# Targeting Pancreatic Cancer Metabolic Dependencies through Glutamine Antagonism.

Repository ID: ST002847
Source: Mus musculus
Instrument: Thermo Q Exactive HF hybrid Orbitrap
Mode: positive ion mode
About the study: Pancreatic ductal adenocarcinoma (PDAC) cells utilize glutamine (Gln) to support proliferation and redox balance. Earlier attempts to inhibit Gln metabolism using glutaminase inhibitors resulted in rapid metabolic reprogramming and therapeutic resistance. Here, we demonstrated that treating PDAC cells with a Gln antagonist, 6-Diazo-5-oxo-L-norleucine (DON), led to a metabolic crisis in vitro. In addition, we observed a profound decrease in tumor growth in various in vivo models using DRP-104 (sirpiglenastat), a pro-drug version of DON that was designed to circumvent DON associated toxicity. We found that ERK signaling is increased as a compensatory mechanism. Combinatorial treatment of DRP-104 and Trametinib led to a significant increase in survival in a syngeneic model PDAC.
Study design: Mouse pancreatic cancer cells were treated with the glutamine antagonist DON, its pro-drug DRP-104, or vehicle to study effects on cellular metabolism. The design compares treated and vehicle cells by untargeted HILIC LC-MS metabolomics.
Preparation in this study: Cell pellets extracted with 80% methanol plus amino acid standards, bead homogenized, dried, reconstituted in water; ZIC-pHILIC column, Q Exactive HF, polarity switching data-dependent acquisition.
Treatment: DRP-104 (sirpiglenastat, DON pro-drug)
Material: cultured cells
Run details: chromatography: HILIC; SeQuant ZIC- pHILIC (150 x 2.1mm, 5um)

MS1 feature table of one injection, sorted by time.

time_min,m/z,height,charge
4.41,121.891,7.5e4,-
4.41,816.701,7.0e4,-
4.41,117.057,4.9e4,-
4.41,216.675,4.7e4,-
4.41,121.967,3.8e4,-
4.43,121.857,2.5e5,-
4.43,78.014,2.1e5,-
4.43,78.003,2.0e5,-
4.43,77.980,1.1e5,-
4.43,121.923,9.3e4,-
4.43,79.035,9.1e4,-
4.43,788.668,8.9e4,-
4.43,630.617,8.0e4,-
4.43,105.045,7.8e4,-
4.43,78.034,7.6e4,-
4.43,761.622,6.8e4,-
4.43,121.852,6.2e4,-
4.43,77.969,5.1e4,-
4.43,776.606,5.0e4,-
4.43,248.104,4.4e4,-
4.43,336.180,4.3e4,-
4.43,121.828,3.9e4,-
4.45,79.042,2.5e5,-
4.45,123.105,2.5e5,-
4.45,121.856,2.5e5,-
4.45,77.990,2.1e5,-
4.45,78.002,1.8e5,-
4.45,487.522,1.6e5,-
4.45,164.082,1.5e5,-
4.45,122.758,1.1e5,3
4.45,121.834,9.4e4,-
4.45,77.979,8.3e4,-
4.45,174.055,7.6e4,-
4.45,123.035,7.6e4,-
4.45,160.095,7.5e4,-
4.45,123.073,7.4e4,-
4.45,77.990,7.2e4,-
4.45,620.596,6.7e4,-
4.45,121.876,6.2e4,-
4.45,487.342,5.9e4,-
4.45,123.025,5.0e4,-
4.45,78.019,5.0e4,-
4.45,784.664,4.9e4,-
4.45,120.064,4.9e4,-
4.45,121.812,4.9e4,-
4.45,790.556,4.2e4,-
4.45,202.180,3.6e4,-
4.48,121.890,8.5e4,-
4.48,78.007,7.7e4,-
4.48,121.885,7.1e4,-
4.48,123.027,7.0e4,-
4.48,77.994,6.7e4,-
4.48,78.019,6.3e4,-
4.48,121.912,6.3e4,-
4.48,121.887,5.9e4,-
4.48,123.002,5.2e4,-
4.48,77.998,4.4e4,-
4.48,121.813,4.4e4,-
4.48,127.050,4.3e4,-
4.48,93.733,4.0e4,-
4.48,825.654,3.7e4,-
4.48,123.021,3.6e4,-
4.48,77.995,3.4e4,-
4.48,705.560,3.4e4,-
4.48,77.996,3.3e4,-
4.48,244.133,3.3e4,-
4.50,77.991,2.1e5,-
4.50,787.666,1.6e5,-
4.50,123.380,1.4e5,-
4.50,123.070,1.0e5,-
4.50,187.086,8.8e4,-
4.50,532.438,7.3e4,-
4.50,78.008,6.2e4,-
4.50,78.017,5.8e4,-
4.50,748.580,5.6e4,-
4.50,120.048,5.0e4,-
4.50,369.155,4.9e4,-
4.50,87.233,3.5e4,-
4.50,121.846,3.4e4,-
4.52,122.733,1.8e5,-
4.52,78.013,1.8e5,-
4.52,123.379,1.8e5,-
4.52,97.040,1.5e5,-
4.52,78.024,1.1e5,-
4.52,786.653,8.1e4,-
4.52,249.114,6.2e4,-
4.52,78.017,5.9e4,-
4.52,487.695,5.2e4,-
4.52,318.169,3.3e4,-
4.54,121.902,2.1e5,-
4.54,78.014,2.1e5,-
4.54,121.881,1.9e5,-
4.54,77.992,1.8e5,-
4.54,123.075,1.0e5,-
4.54,121.924,7.8e4,-
4.54,125.107,7.1e4,-
4.54,759.635,4.8e4,-
4.54,242.284,4.7e4,-
4.54,121.906,4.4e4,-
4.56,121.857,2.2e5,-
4.56,132.081,1.1e5,-
4.56,77.980,8.8e4,-
4.56,487.347,4.1e4,-
4.56,170.096,3.9e4,-
4.56,352.320,3.9e4,-
4.58,121.901,2.0e5,-
4.58,734.602,6.6e4,-
4.58,531.407,6.0e4,-
4.58,310.258,4.0e4,-
4.58,745.556,3.9e4,-
4.58,151.061,3.3e4,-
4.58,832.582,3.3e4,-
4.60,202.105,1.7e5,-
4.60,121.857,1.5e5,-
4.60,749.622,1.2e5,-
4.60,705.587,8.1e4,-
4.60,269.089,6.2e4,-
4.60,336.180,4.0e4,-
4.60,721.556,3.2e4,-
4.62,78.012,1.7e5,-
4.62,121.855,1.5e5,-
4.62,121.899,1.2e5,-
4.62,230.100,9.4e4,-
4.62,487.512,9.4e4,-
4.62,237.911,7.0e4,-
4.62,790.557,4.2e4,-
4.62,77.968,3.7e4,-
4.62,115.054,3.2e4,-
4.65,121.877,1.4e5,-
4.65,213.094,1.2e5,-
4.65,120.066,7.1e4,-
4.65,826.666,4.4e4,-
4.65,803.669,4.2e4,-
4.65,366.372,3.5e4,-
4.65,806.566,3.4e4,-
4.67,118.065,1.3e5,-
4.67,212.150,1.1e5,-
4.67,144.081,6.1e4,-
4.67,143.154,5.0e4,-
4.67,263.096,4.5e4,-
4.69,104.107,1.5e5,-
4.69,78.014,1.3e5,-
4.69,77.992,1.3e5,-
4.69,170.092,9.7e4,-
4.69,110.072,7.6e4,-
4.69,172.097,6.2e4,-
4.69,170.117,5.1e4,-
4.69,731.604,4.8e4,-
4.69,216.062,4.6e4,-
4.69,631.621,3.5e4,-
4.69,366.210,3.4e4,-
4.69,217.118,3.2e4,-
4.71,140.011,4.9e4,-
4.71,126.066,4.8e4,-
4.71,161.092,4.2e4,-
4.71,257.164,4.2e4,-
4.71,799.666,4.1e4,-
4.71,375.166,3.5e4,-
4.71,971.671,3.3e4,-
4.73,705.589,8.2e4,-
4.73,170.060,7.8e4,-
4.73,69.045,5.2e4,-
4.73,186.221,3.2e4,-
4.75,206.025,1.2e5,-
4.75,487.527,6.1e4,-
4.78,213.094,1.4e5,-
4.78,121.880,1.2e5,-
4.78,121.903,6.9e4,-
4.78,169.072,4.4e4,-
4.78,246.170,4.2e4,-
4.80,121.877,1.0e5,-
4.80,152.050,1.0e5,-
4.80,78.025,4.9e4,-
4.80,77.980,4.4e4,-
4.80,204.087,3.9e4,-
4.80,719.540,3.7e4,-
4.82,78.014,1.0e5,-
4.82,279.159,4.9e4,-
4.82,335.130,4.7e4,-
4.82,243.149,3.9e4,-
4.82,177.041,3.4e4,-
4.84,214.180,4.9e4,-
4.84,168.096,4.1e4,-
4.88,148.097,8.4e4,-
4.90,121.856,1.0e5,-
4.90,148.043,1.0e5,-
4.90,121.880,9.4e4,-
4.90,121.901,7.9e4,-
4.92,130.086,1.8e5,-
4.92,77.993,5.7e4,-
4.95,121.903,7.4e4,-
4.95,121.882,6.2e4,-
4.99,77.991,8.6e4,-
4.99,78.015,8.0e4,-
4.99,77.994,3.7e4,-
5.01,84.045,3.7e4,-
5.01,180.102,3.3e4,-
5.03,213.095,1.7e5,-
5.03,121.856,9.2e4,-
5.03,370.354,4.3e4,-
